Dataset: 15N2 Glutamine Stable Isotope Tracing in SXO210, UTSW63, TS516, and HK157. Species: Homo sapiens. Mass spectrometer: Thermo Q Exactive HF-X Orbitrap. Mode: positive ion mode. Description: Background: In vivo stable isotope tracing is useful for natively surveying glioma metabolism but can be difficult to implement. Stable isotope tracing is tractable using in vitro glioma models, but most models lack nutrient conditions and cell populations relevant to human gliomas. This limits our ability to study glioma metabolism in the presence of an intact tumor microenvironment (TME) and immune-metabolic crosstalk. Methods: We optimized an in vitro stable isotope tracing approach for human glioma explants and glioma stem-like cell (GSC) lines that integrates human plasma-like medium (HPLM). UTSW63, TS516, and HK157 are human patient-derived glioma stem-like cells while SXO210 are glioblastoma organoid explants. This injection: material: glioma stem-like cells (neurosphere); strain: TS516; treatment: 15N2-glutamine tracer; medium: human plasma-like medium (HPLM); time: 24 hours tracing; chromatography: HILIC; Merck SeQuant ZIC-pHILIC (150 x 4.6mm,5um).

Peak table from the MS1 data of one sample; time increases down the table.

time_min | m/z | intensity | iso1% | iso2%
1.84 | 452.275 | 9.9e4 | - | -
1.84 | 245.185 | 9.7e4 | - | -
1.84 | 717.557 | 9.3e4 | - | -
1.84 | 77.621 | 9.0e4 | - | -
1.84 | 132.065 | 8.6e4 | - | -
1.86 | 332.340 | 5.1e5 | - | -
1.86 | 98.984 | 5.1e5 | - | -
1.86 | 88.112 | 4.8e5 | - | -
1.86 | 312.325 | 3.9e5 | - | -
1.86 | 342.263 | 3.4e5 | - | -
1.86 | 97.076 | 2.6e5 | - | -
1.86 | 301.211 | 2.5e5 | - | -
1.86 | 76.074 | 2.5e5 | - | -
1.86 | 86.060 | 2.2e5 | - | -
1.86 | 244.226 | 1.7e5 | - | -
1.86 | 272.321 | 1.7e5 | - | -
1.86 | 416.336 | 1.5e5 | - | -
1.86 | 439.300 | 1.4e5 | - | -
1.86 | 272.142 | 1.4e5 | - | -
1.86 | 214.090 | 1.4e5 | - | -
1.86 | 106.065 | 9.3e4 | - | -
1.87 | 131.081 | 4.2e5 | - | -
1.87 | 430.387 | 4.0e5 | 25 | -
1.87 | 170.117 | 4.0e5 | - | -
1.87 | 202.107 | 3.7e5 | - | -
1.87 | 454.291 | 2.2e5 | - | -
1.87 | 184.169 | 2.1e5 | - | -
1.87 | 284.294 | 1.7e5 | - | -
1.87 | 153.063 | 1.6e5 | - | -
1.87 | 300.325 | 1.5e5 | - | -
1.87 | 131.117 | 1.5e5 | - | -
1.87 | 350.116 | 1.0e5 | - | -
1.87 | 340.291 | 9.0e4 | - | -
1.89 | 402.356 | 4.9e5 | 30 | -
1.89 | 318.278 | 4.5e5 | 17 | -
1.89 | 348.325 | 3.6e5 | - | -
1.89 | 76.073 | 3.2e5 | - | -
1.89 | 214.143 | 3.1e5 | - | -
1.89 | 276.268 | 2.6e5 | - | -
1.89 | 240.158 | 2.2e5 | - | -
1.89 | 188.127 | 2.0e5 | - | -
1.89 | 332.220 | 1.9e5 | - | -
1.89 | 318.226 | 1.7e5 | - | -
1.89 | 315.263 | 1.6e5 | - | -
1.89 | 101.071 | 1.6e5 | - | -
1.89 | 424.252 | 1.5e5 | - | -
1.89 | 124.112 | 1.4e5 | - | -
1.89 | 273.180 | 1.1e5 | - | -
1.89 | 76.324 | 1.0e5 | - | -
1.89 | 316.247 | 8.7e4 | - | -
1.89 | 213.159 | 6.9e4 | - | -
1.91 | 304.399 | 5.4e5 | 21 | -
1.91 | 198.148 | 4.0e5 | - | -
1.91 | 384.234 | 3.9e5 | - | -
1.91 | 224.842 | 3.6e5 | - | -
1.91 | 400.208 | 3.3e5 | - | -
1.91 | 217.154 | 3.3e5 | - | -
1.91 | 304.315 | 3.0e5 | - | -
1.91 | 344.242 | 2.7e5 | - | -
1.91 | 216.159 | 2.2e5 | - | -
1.91 | 304.271 | 2.2e5 | - | -
1.91 | 288.216 | 2.2e5 | - | -
1.91 | 308.221 | 2.1e5 | - | -
1.91 | 341.243 | 2.1e5 | - | -
1.91 | 136.021 | 1.9e5 | - | -
1.91 | 200.128 | 1.7e5 | - | -
1.91 | 156.101 | 1.5e5 | - | -
1.91 | 96.044 | 1.3e5 | - | -
1.91 | 125.071 | 1.2e5 | - | -
1.91 | 402.178 | 8.2e4 | - | -
1.91 | 104.107 | 7.7e4 | - | -
1.91 | 680.436 | 7.2e4 | - | -
1.93 | 275.141 | 3.2e5 | - | -
1.93 | 299.093 | 2.9e5 | - | -
1.93 | 526.312 | 2.7e5 | - | -
1.93 | 313.328 | 1.1e5 | - | -
1.93 | 524.296 | 1.0e5 | - | -
1.93 | 285.289 | 7.3e4 | - | -
1.95 | 97.039 | 2.6e5 | - | -
1.95 | 762.525 | 2.3e5 | 59 | -
1.95 | 256.299 | 1.7e5 | - | -
1.95 | 842.587 | 1.5e5 | - | -
1.95 | 770.506 | 1.5e5 | - | -
1.95 | 815.560 | 1.4e5 | - | -
1.95 | 291.190 | 1.4e5 | - | -
1.95 | 261.180 | 1.2e5 | - | -
1.97 | 791.560 | 3.5e5 | 23 | -
1.97 | 812.539 | 1.6e5 | 69 | -
1.97 | 789.543 | 1.6e5 | - | -
1.97 | 816.572 | 1.5e5 | - | -
1.97 | 313.142 | 1.3e5 | - | -
1.97 | 840.572 | 1.0e5 | - | -
1.97 | 272.294 | 9.7e4 | - | -
1.97 | 146.081 | 8.7e4 | - | -
1.97 | 157.133 | 7.4e4 | - | -
1.99 | 798.538 | 2.6e5 | 46 | -
1.99 | 754.533 | 1.5e5 | 74 | -
1.99 | 796.522 | 9.9e4 | - | -
1.99 | 744.491 | 9.4e4 | - | -
2.01 | 771.510 | 8.9e4 | 70 | -
2.01 | 158.081 | 8.8e4 | - | -
2.01 | 769.555 | 7.8e4 | - | -
2.01 | 725.527 | 7.6e4 | - | -
2.01 | 717.561 | 5.6e4 | - | -
2.03 | 304.199 | 2.8e5 | - | -
2.03 | 320.293 | 1.7e5 | - | -
2.03 | 814.628 | 1.1e5 | - | -
2.03 | 523.244 | 9.9e4 | - | -
2.03 | 115.050 | 7.4e4 | - | -
2.03 | 105.042 | 4.2e4 | - | -
2.05 | 136.112 | 1.0e5 | - | -
2.05 | 828.513 | 6.4e4 | - | -
2.07 | 304.288 | 2.6e5 | - | -
2.07 | 286.309 | 1.4e5 | - | -
2.07 | 741.527 | 1.3e5 | - | -
2.07 | 430.087 | 1.0e5 | - | -
2.07 | 549.485 | 9.9e4 | - | -
2.07 | 419.770 | 9.2e4 | - | -
2.07 | 811.600 | 9.0e4 | - | -
2.07 | 133.101 | 9.0e4 | - | -
2.07 | 809.585 | 8.2e4 | - | -
2.07 | 127.050 | 8.2e4 | - | -
2.07 | 87.055 | 5.0e4 | - | -
2.07 | 414.320 | 4.9e4 | - | -
2.07 | 776.555 | 4.8e4 | - | -
2.09 | 170.128 | 3.0e5 | - | -
2.09 | 730.569 | 8.8e4 | - | -
2.09 | 502.314 | 7.4e4 | - | -
2.09 | 109.101 | 6.7e4 | - | -
2.09 | 304.322 | 6.7e4 | - | -
2.09 | 304.279 | 5.5e4 | - | -
2.09 | 160.901 | 4.7e4 | - | -
2.09 | 836.540 | 4.5e4 | - | -
2.09 | 166.107 | 4.0e4 | - | -
2.10 | 235.118 | 8.7e4 | - | -
2.10 | 774.634 | 7.2e4 | - | -
2.10 | 256.263 | 6.9e4 | - | -
2.10 | 748.611 | 6.4e4 | - | -
2.10 | 254.222 | 5.7e4 | - | -
2.10 | 790.620 | 4.2e4 | - | -
2.12 | 123.060 | 9.3e4 | - | -
2.12 | 690.503 | 7.5e4 | - | -
2.12 | 104.992 | 7.5e4 | - | -
2.12 | 369.121 | 5.1e4 | - | -
2.12 | 128.070 | 5.1e4 | - | -
2.12 | 332.220 | 4.9e4 | - | -
2.12 | 84.507 | 4.4e4 | - | -
2.14 | 167.092 | 3.5e5 | - | -
2.14 | 123.030 | 3.1e5 | - | -
2.14 | 304.203 | 1.7e5 | - | -
2.14 | 187.126 | 5.1e4 | - | -
2.14 | 806.565 | 4.9e4 | - | -
2.14 | 680.438 | 4.3e4 | - | -
2.14 | 520.507 | 3.8e4 | - | -
2.16 | 725.554 | 1.2e5 | - | -
2.16 | 258.278 | 4.8e4 | - | -
2.16 | 212.175 | 4.5e4 | - | -
2.18 | 123.050 | 8.1e4 | - | -
2.18 | 602.521 | 6.4e4 | - | -
2.18 | 349.182 | 6.1e4 | - | -
2.18 | 674.509 | 4.6e4 | - | -
2.18 | 138.066 | 3.9e4 | - | -
2.20 | 304.400 | 1.4e5 | - | -
2.20 | 356.066 | 7.1e4 | - | -
2.20 | 194.997 | 6.9e4 | - | -
2.20 | 194.117 | 6.0e4 | - | -
2.20 | 130.049 | 4.1e4 | - | -
2.20 | 810.524 | 4.0e4 | - | -
2.20 | 318.299 | 3.6e4 | - | -
2.20 | 722.508 | 3.1e4 | - | -
2.20 | 721.590 | 3.1e4 | - | -
2.22 | 193.001 | 1.7e5 | - | -
2.22 | 224.843 | 1.0e5 | - | -
2.22 | 209.012 | 9.7e4 | - | -
2.22 | 300.325 | 6.0e4 | - | -
2.22 | 209.153 | 5.5e4 | - | -
2.22 | 270.021 | 3.9e4 | - | -
2.22 | 371.297 | 3.5e4 | - | -
2.24 | 767.537 | 5.4e4 | - | -
2.24 | 159.112 | 5.1e4 | - | -
2.24 | 165.990 | 3.1e4 | - | -
2.26 | 91.054 | 4.5e5 | - | -
2.26 | 332.342 | 7.8e4 | - | -
2.26 | 304.338 | 3.6e4 | - | -
2.28 | 214.983 | 7.3e4 | - | -
2.28 | 717.560 | 5.3e4 | - | -
2.28 | 663.450 | 4.7e4 | - | -
2.28 | 248.034 | 4.3e4 | - | -
2.28 | 727.543 | 4.1e4 | - | -
2.30 | 260.185 | 1.0e5 | - | -
2.30 | 792.562 | 4.4e4 | - | -
2.32 | 625.517 | 5.6e4 | - | -
2.32 | 178.986 | 4.4e4 | - | -
2.36 | 304.307 | 2.0e5 | - | -
2.36 | 304.285 | 7.3e4 | - | -
2.36 | 124.087 | 6.2e4 | - | -
2.36 | 75.043 | 4.5e4 | - | -
2.36 | 212.164 | 4.5e4 | - | -
2.36 | 375.160 | 3.6e4 | - | -
2.38 | 207.017 | 2.9e5 | - | -
2.38 | 395.178 | 1.5e5 | - | -
2.38 | 332.342 | 6.2e4 | - | -
2.38 | 321.297 | 5.4e4 | - | -
2.38 | 797.526 | 4.7e4 | - | -
2.38 | 140.107 | 4.6e4 | - | -
2.38 | 781.553 | 4.6e4 | - | -
2.38 | 182.190 | 4.2e4 | - | -
2.38 | 151.096 | 3.5e4 | - | -
2.38 | 466.327 | 3.3e4 | - | -
2.38 | 523.356 | 3.2e4 | - | -
2.38 | 452.372 | 3.2e4 | - | -
2.38 | 402.347 | 3.1e4 | - | -
2.38 | 75.067 | 3.0e4 | - | -
2.38 | 448.115 | 2.9e4 | - | -
2.39 | 126.091 | 5.6e4 | - | -
2.39 | 137.058 | 4.3e4 | - | -
2.39 | 393.316 | 3.8e4 | - | -
2.39 | 706.590 | 3.6e4 | - | -
2.39 | 75.056 | 3.3e4 | - | -
2.41 | 113.115 | 4.4e4 | - | -
2.41 | 403.360 | 4.0e4 | - | -
2.43 | 543.341 | 3.1e4 | - | -
2.45 | 744.491 | 5.0e4 | - | -
2.45 | 304.271 | 4.5e4 | - | -
2.45 | 149.100 | 4.1e4 | - | -
2.45 | 798.635 | 3.4e4 | - | -
2.45 | 815.634 | 3.2e4 | - | -
2.45 | 116.143 | 2.9e4 | - | -
2.47 | 130.086 | 4.7e5 | - | -
2.47 | 772.522 | 4.3e4 | - | -
2.47 | 119.089 | 3.9e4 | - | -
2.49 | 304.288 | 1.3e5 | - | -
2.51 | 170.080 | 4.9e5 | - | -
2.51 | 304.280 | 4.2e4 | - | -
2.51 | 782.602 | 3.1e4 | - | -
2.53 | 717.523 | 4.6e4 | - | -
2.53 | 743.539 | 3.4e4 | - | -
2.55 | 304.289 | 1.3e5 | - | -
2.55 | 393.157 | 5.4e4 | - | -
2.57 | 355.062 | 3.9e5 | - | -
2.57 | 223.117 | 1.1e5 | - | -
2.57 | 321.297 | 5.2e4 | - | -
2.57 | 135.101 | 3.3e4 | - | -
2.57 | 165.990 | 3.3e4 | - | -
2.57 | 813.616 | 3.3e4 | - | -
2.57 | 222.084 | 3.0e4 | - | -
2.59 | 146.980 | 2.3e5 | - | -
2.59 | 244.263 | 7.2e4 | - | -
2.59 | 172.115 | 3.1e4 | - | -
2.61 | 144.982 | 5.5e5 | - | -
2.61 | 134.081 | 4.1e5 | - | -
2.61 | 188.091 | 1.0e5 | - | -
2.61 | 152.948 | 6.2e4 | - | -
2.63 | 236.017 | 4.1e4 | - | -
2.63 | 304.327 | 4.1e4 | - | -
2.63 | 168.922 | 3.5e4 | - | -
2.63 | 277.190 | 3.0e4 | - | -
2.65 | 212.175 | 4.8e4 | - | -
2.65 | 262.110 | 3.4e4 | - | -
2.67 | 382.043 | 4.2e4 | - | -
2.67 | 663.452 | 4.0e4 | - | -
2.67 | 251.054 | 3.9e4 | - | -
2.67 | 139.111 | 3.9e4 | - | -
2.67 | 385.152 | 3.3e4 | - | -
2.67 | 110.060 | 3.1e4 | - | -
2.67 | 159.112 | 3.1e4 | - | -
2.69 | 393.187 | 6.5e4 | - | -
2.69 | 261.073 | 6.4e4 | - | -
2.69 | 117.065 | 4.1e4 | - | -
2.69 | 76.039 | 3.9e4 | - | -
2.69 | 145.097 | 3.6e4 | - | -
2.69 | 270.102 | 3.6e4 | - | -
2.69 | 239.148 | 3.4e4 | - | -
2.69 | 238.092 | 3.3e4 | - | -
2.69 | 800.543 | 3.0e4 | - | -
2.69 | 602.520 | 2.8e4 | - | -
2.70 | 245.099 | 2.3e5 | - | -
2.70 | 259.128 | 8.9e4 | - | -
2.70 | 631.563 | 4.4e4 | - | -
2.70 | 248.035 | 4.1e4 | - | -
2.70 | 252.143 | 3.9e4 | - | -
2.70 | 415.210 | 3.1e4 | - | -
2.70 | 240.143 | 3.0e4 | - | -
2.70 | 212.101 | 2.9e4 | - | -
2.70 | 146.081 | 2.8e4 | - | -
2.72 | 115.086 | 2.9e4 | - | -
2.74 | 134.060 | 7.3e4 | - | -
2.74 | 182.190 | 3.0e4 | - | -
2.74 | 776.556 | 3.0e4 | - | -
2.76 | 773.621 | 3.6e4 | - | -
2.76 | 89.115 | 3.4e4 | - | -
2.76 | 209.153 | 3.2e4 | - | -
2.76 | 272.258 | 3.0e4 | - | -
2.76 | 524.369 | 2.9e4 | - | -
2.78 | 116.070 | 3.7e5 | - | -
2.78 | 152.070 | 2.6e5 | - | -
2.78 | 171.084 | 1.3e5 | - | -
2.78 | 135.084 | 6.4e4 | - | -
2.78 | 705.584 | 5.8e4 | - | -
2.78 | 137.045 | 4.1e4 | - | -
2.78 | 251.090 | 4.0e4 | - | -
2.78 | 814.684 | 3.7e4 | - | -
2.78 | 94.065 | 3.6e4 | - | -
2.78 | 216.978 | 3.6e4 | - | -
2.80 | 705.576 | 4.4e4 | - | -
2.82 | 224.842 | 6.7e4 | - | -
2.82 | 98.096 | 3.6e4 | - | -
2.82 | 767.538 | 3.6e4 | - | -
2.82 | 178.986 | 3.0e4 | - | -
2.84 | 168.065 | 1.5e5 | - | -
2.84 | 150.054 | 7.5e4 | - | -
2.84 | 72.044 | 4.7e4 | - | -
2.86 | 132.076 | 4.4e4 | - | -
2.86 | 354.284 | 3.7e4 | - | -
2.88 | 103.086 | 7.3e4 | - | -
2.88 | 189.086 | 4.7e4 | - | -
2.88 | 252.048 | 3.8e4 | - | -
2.88 | 743.539 | 3.7e4 | - | -
2.88 | 186.112 | 3.6e4 | - | -
2.88 | 238.140 | 3.3e4 | - | -
2.88 | 663.451 | 3.2e4 | - | -
2.90 | 225.051 | 1.5e5 | - | -
2.90 | 751.543 | 4.1e4 | - | -
2.90 | 129.065 | 3.8e4 | - | -
2.90 | 393.029 | 3.1e4 | - | -
2.92 | 118.061 | 1.6e5 | - | -
2.92 | 131.117 | 7.8e4 | - | -
2.92 | 228.231 | 4.4e4 | - | -
2.92 | 393.157 | 4.4e4 | - | -
2.92 | 782.601 | 4.2e4 | - | -
2.92 | 124.075 | 3.2e4 | - | -
2.92 | 270.102 | 3.2e4 | - | -
2.92 | 675.540 | 3.1e4 | - | -
2.92 | 110.060 | 2.8e4 | - | -
2.94 | 250.093 | 1.0e5 | - | -
2.94 | 171.131 | 3.0e4 | - | -
2.96 | 304.202 | 6.9e4 | - | -
2.96 | 214.035 | 5.2e4 | - | -
2.96 | 285.297 | 2.8e4 | - | -
2.98 | 198.185 | 3.5e4 | - | -
2.98 | 725.528 | 3.3e4 | - | -
2.98 | 89.115 | 3.1e4 | - | -
2.98 | 229.271 | 2.9e4 | - | -
2.98 | 304.328 | 2.9e4 | - | -
3.00 | 273.143 | 4.0e4 | - | -
3.00 | 192.138 | 3.5e4 | - | -
3.00 | 215.125 | 3.5e4 | - | -
3.00 | 213.123 | 3.0e4 | - | -
3.00 | 102.055 | 2.9e4 | - | -
3.02 | 111.055 | 9.0e4 | - | -
3.02 | 208.169 | 8.7e4 | - | -
3.02 | 708.542 | 4.0e4 | - | -
3.02 | 304.285 | 3.8e4 | - | -
3.02 | 75.043 | 3.6e4 | - | -
3.03 | 176.091 | 4.8e4 | - | -
3.03 | 218.153 | 2.9e4 | - | -
3.03 | 240.206 | 2.8e4 | - | -
3.05 | 304.400 | 6.0e4 | - | -
3.07 | 130.050 | 3.4e4 | - | -
3.07 | 258.278 | 3.4e4 | - | -
3.07 | 797.526 | 3.2e4 | - | -
3.09 | 99.055 | 1.9e5 | - | -
3.09 | 228.268 | 1.4e5 | - | -
3.09 | 232.065 | 9.5e4 | - | -
3.09 | 140.107 | 4.5e4 | - | -
3.09 | 339.344 | 4.4e4 | - | -
3.09 | 335.109 | 3.8e4 | - | -
3.09 | 129.065 | 3.8e4 | - | -
3.09 | 170.096 | 3.8e4 | - | -
3.09 | 172.115 | 3.5e4 | - | -
3.09 | 742.571 | 3.0e4 | - | -
3.09 | 415.210 | 3.0e4 | - | -
3.09 | 549.485 | 2.9e4 | - | -
3.11 | 631.563 | 3.8e4 | - | -
3.11 | 772.521 | 3.4e4 | - | -
3.11 | 238.092 | 3.3e4 | - | -
3.13 | 236.034 | 1.9e5 | - | -
3.13 | 214.090 | 1.1e5 | - | -
3.13 | 263.095 | 7.4e4 | - | -
3.13 | 224.841 | 6.7e4 | - | -
3.15 | 79.989 | 1.7e5 | - | -
3.15 | 319.135 | 1.3e5 | - | -
3.15 | 220.060 | 8.2e4 | - | -
3.15 | 105.042 | 7.9e4 | - | -
3.15 | 194.102 | 3.2e4 | - | -
3.15 | 116.107 | 3.0e4 | - | -
3.17 | 213.159 | 3.4e4 | - | -
3.17 | 222.083 | 3.3e4 | - | -
3.21 | 91.054 | 2.7e5 | - | -
3.21 | 139.987 | 5.6e4 | - | -
3.21 | 108.080 | 4.6e4 | - | -
3.21 | 725.527 | 3.2e4 | - | -
3.23 | 112.086 | 1.8e5 | - | -
3.23 | 304.289 | 5.5e4 | - | -
3.23 | 419.268 | 5.3e4 | 56 | -
3.23 | 128.107 | 4.2e4 | - | -
3.23 | 239.148 | 3.8e4 | - | -
3.23 | 110.060 | 3.7e4 | - | -
3.23 | 200.075 | 3.6e4 | - | -
3.23 | 93.021 | 3.3e4 | - | -
